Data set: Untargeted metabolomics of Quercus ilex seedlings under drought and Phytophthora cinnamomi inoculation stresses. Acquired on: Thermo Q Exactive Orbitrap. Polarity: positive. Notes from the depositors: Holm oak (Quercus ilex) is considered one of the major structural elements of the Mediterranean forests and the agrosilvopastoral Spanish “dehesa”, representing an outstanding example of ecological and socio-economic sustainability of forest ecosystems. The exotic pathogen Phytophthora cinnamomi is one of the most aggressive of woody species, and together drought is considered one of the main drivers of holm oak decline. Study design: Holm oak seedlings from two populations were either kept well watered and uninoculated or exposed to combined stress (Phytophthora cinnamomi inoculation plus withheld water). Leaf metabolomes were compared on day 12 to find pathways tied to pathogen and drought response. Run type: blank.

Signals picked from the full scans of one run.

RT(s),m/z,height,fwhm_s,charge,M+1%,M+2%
557,191.085,5.0e5,3,-,-,-
557,209.078,2.1e5,20,-,-,-
557,181.158,2.9e5,3,-,-,-
557,221.151,1.8e6,2,1,14,-
557,136.073,2.5e5,85,-,-,-
558,199.169,8.1e5,3,-,-,-
558,253.213,4.4e5,3,-,-,-
558,399.271,2.3e5,3,-,-,-
559,335.219,3.1e5,5,-,-,-
559,338.266,5.2e5,2,-,-,-
559,367.245,5.1e5,6,-,-,-
559,199.093,2.8e5,61,-,-,-
559,365.135,2.6e5,4,-,-,-
559,413.286,2.8e5,3,-,-,-
560,149.006,8.7e5,74,-,-,-
560,195.102,7.2e5,3,-,-,-
560,273.146,7.3e5,3,-,-,-
560,116.981,7.0e5,8,-,-,-
560,281.208,6.1e5,6,-,-,-
560,283.187,4.9e5,3,-,-,-
560,200.201,3.2e5,3,-,-,-
560,177.091,3.0e5,14,-,-,-
560,161.096,5.7e5,7,-,-,-
560,155.054,2.8e5,78,-,-,-
560,130.017,2.2e5,129,-,-,-
561,183.062,2.2e5,40,-,-,-
561,220.112,2.1e5,3,-,-,-
561,567.292,3.1e5,2,-,-,-
561,349.141,3.1e5,2,-,-,-
561,181.083,3.0e5,33,-,-,-
561,183.099,2.4e5,30,-,-,-
561,255.193,2.2e5,7,-,-,-
562,249.185,1.9e6,3,1,18,-
562,289.177,1.5e6,3,1,15,-
562,201.088,3.8e5,3,-,-,-
562,159.116,3.1e5,6,-,-,-
562,207.174,2.9e5,10,-,-,-
562,284.221,2.5e5,2,-,-,-
562,365.229,2.4e5,7,-,-,-
562,306.248,2.1e5,12,-,-,-
564,267.172,1.8e6,2,1,12,-
564,326.245,2.9e5,2,-,-,-
564,343.131,2.4e5,2,-,-,-
564,289.153,2.3e6,2,1,15,-
564,327.250,3.1e5,6,-,-,-
564,171.062,3.1e5,126,-,-,-
564,295.188,2.7e5,7,-,-,-
564,211.109,2.7e5,2,-,-,-
564,153.054,2.2e5,10,-,-,-
564,295.224,3.3e5,50,-,-,-
565,195.099,2.4e5,7,-,-,-
565,265.213,2.9e5,9,-,-,-
565,369.109,2.4e5,2,-,-,-
565,371.276,2.3e5,9,-,-,-
565,317.114,7.3e5,3,-,-,-
565,75.100,2.9e5,70,-,-,-
565,109.064,2.6e5,6,-,-,-
565,338.231,2.3e5,1,-,-,-
566,269.247,4.3e5,4,-,-,-
566,291.229,6.9e5,3,-,-,-
566,149.020,5.4e5,29,-,-,-
566,98.961,2.1e5,18,-,-,-
566,91.054,6.7e5,1,-,-,-
566,415.302,2.2e5,4,-,-,-
567,271.151,2.7e5,103,-,-,-
567,269.136,2.1e5,3,-,-,-
567,89.961,2.1e5,12,-,-,-
567,291.193,3.9e5,3,-,-,-
567,138.091,2.6e5,102,-,-,-
567,309.240,2.3e5,38,-,-,-
567,397.095,1.4e6,3,1,21,-
567,381.180,1.2e6,3,1,23,-
567,372.216,1.1e6,3,1,27,-
567,330.170,5.6e5,3,-,-,-
567,118.982,3.8e5,2,-,-,-
567,293.934,3.5e5,291,-,-,-
567,345.188,3.0e5,2,-,-,-
567,201.007,2.2e5,5,-,-,-
568,647.261,2.4e6,2,1,46,10
568,91.054,2.3e6,3,-,-,-
568,358.201,8.1e5,3,1,28,-
568,444.086,2.2e5,1,-,-,-
568,136.036,2.2e5,40,-,-,-
568,403.112,3.6e5,3,-,-,-
568,386.232,2.9e5,2,-,-,-
568,143.950,2.2e5,64,-,-,-
568,344.185,1.3e6,3,-,-,-
568,267.171,6.9e5,2,-,-,-
568,170.978,2.4e5,31,-,-,-
569,683.318,8.9e5,3,1,41,-
569,315.157,5.0e5,2,-,-,-
569,349.270,4.0e5,4,-,-,-
569,410.323,3.1e5,2,-,-,-
569,127.075,2.8e5,27,-,-,-
569,162.907,2.3e5,49,-,-,-
569,197.153,2.2e5,6,-,-,-
569,121.028,1.6e6,1,-,-,-
569,337.235,1.2e6,3,-,-,-
569,201.073,2.5e5,60,-,-,-
569,492.884,2.3e5,9,-,-,-
569,276.217,2.3e5,2,-,-,-
569,315.252,2.2e5,2,-,-,-
570,259.190,1.8e6,3,1,19,-
570,340.211,6.9e5,3,-,-,-
570,354.226,6.2e5,3,-,-,-
570,243.135,3.8e5,3,-,-,-
570,332.280,3.3e5,2,-,-,-
570,341.266,3.2e5,19,-,-,-
570,573.357,2.9e5,2,-,-,-
570,383.079,2.7e5,2,-,-,-
570,164.001,2.6e5,6,-,-,-
570,211.169,2.4e5,4,-,-,-
570,379.160,7.6e5,3,-,-,-
570,242.284,7.6e5,3,-,-,-
570,559.323,7.1e5,2,-,-,-
570,298.132,6.8e5,2,2,38,-
570,237.112,5.0e5,3,-,-,-
570,366.227,4.7e5,3,-,-,-
570,431.098,3.9e5,2,-,-,-
570,217.143,3.1e5,4,-,-,-
570,322.201,2.7e5,2,-,-,-
570,218.994,2.4e5,8,-,-,-
570,410.102,1.9e6,2,1,18,-
570,379.083,1.9e6,3,1,25,42
570,288.253,1.6e6,3,1,17,-
570,352.248,1.2e6,3,1,22,-
570,75.284,1.1e6,3,-,-,-
570,588.386,8.7e5,2,-,-,-
570,195.065,8.0e5,3,-,-,-
570,437.115,7.9e5,3,-,-,-
570,387.077,5.9e5,2,-,-,-
570,595.265,5.8e5,2,-,-,-
570,381.121,4.9e5,2,-,-,-
570,389.074,3.5e5,2,-,-,-
570,110.036,3.3e5,2,-,-,-
570,72.458,2.8e5,2,-,-,-
570,109.064,2.4e5,3,-,-,-
570,189.043,2.2e5,34,-,-,-
570,104.107,2.1e5,5,-,-,-
571,347.133,1.1e6,3,1,33,-
571,479.260,9.7e5,3,1,31,-
571,285.167,7.3e5,3,-,-,-
571,311.204,5.7e5,3,-,-,-
571,396.122,3.8e5,1,-,-,-
571,407.204,3.4e5,5,-,-,-
571,143.070,2.5e5,12,-,-,-
571,153.052,2.2e5,10,-,-,-
571,93.054,1.3e6,344,-,-,-
571,225.091,1.2e6,4,-,-,-
571,85.963,2.1e5,6,-,-,-
572,217.156,4.8e5,2,-,-,-
572,195.174,4.5e5,3,-,-,-
572,177.163,4.1e5,2,-,-,-
572,168.026,2.6e5,10,-,-,-
572,263.080,2.5e5,33,-,-,-
572,339.250,7.2e5,3,-,-,-
572,210.006,2.4e5,13,-,-,-
572,299.257,2.3e5,2,-,-,-
572,255.120,2.2e5,11,-,-,-
572,247.974,2.1e5,3,-,-,-
572,181.002,3.6e5,18,-,-,-
572,123.055,2.8e5,32,-,-,-
573,141.050,2.5e5,10,-,-,-
573,127.075,2.1e5,4,-,-,-
573,350.254,1.3e6,24,-,-,-
573,365.229,3.6e5,5,-,-,-
573,229.141,2.5e5,11,-,-,-
573,109.062,2.3e5,18,-,-,-
574,301.155,3.9e5,8,-,-,-
574,164.001,2.1e5,11,-,-,-
574,181.002,2.9e5,23,-,-,-
574,315.195,6.2e5,2,-,-,-
574,361.222,5.7e5,2,-,-,-
575,295.167,5.3e5,3,-,-,-
575,273.184,4.5e5,2,-,-,-
575,337.177,4.2e5,2,-,-,-
575,609.281,3.7e5,3,-,-,-
575,214.253,3.3e5,4,-,-,-
575,304.299,2.1e5,2,-,-,-
575,492.883,2.6e5,11,-,-,-
575,135.080,2.6e5,4,-,-,-
576,293.172,5.1e5,3,-,-,-
576,107.001,2.3e5,3,-,-,-
576,129.091,2.3e5,17,-,-,-
576,357.146,2.2e5,5,-,-,-
576,97.101,2.2e5,4,-,-,-
576,284.153,2.1e5,1,-,-,-
576,149.006,9.1e5,10,-,-,-
576,291.193,2.5e5,7,-,-,-
576,237.182,2.1e5,4,-,-,-
577,174.076,2.5e5,9,-,-,-
577,293.208,1.8e6,3,1,18,-
577,285.242,7.4e5,3,-,-,-
577,271.226,5.6e5,4,-,-,-
577,311.126,7.3e5,3,-,-,-
577,247.974,2.4e5,13,-,-,-
577,241.029,2.1e5,13,-,-,-
578,207.174,2.6e5,3,-,-,-
578,291.229,2.3e5,10,-,-,-
578,374.326,6.3e5,3,-,-,-
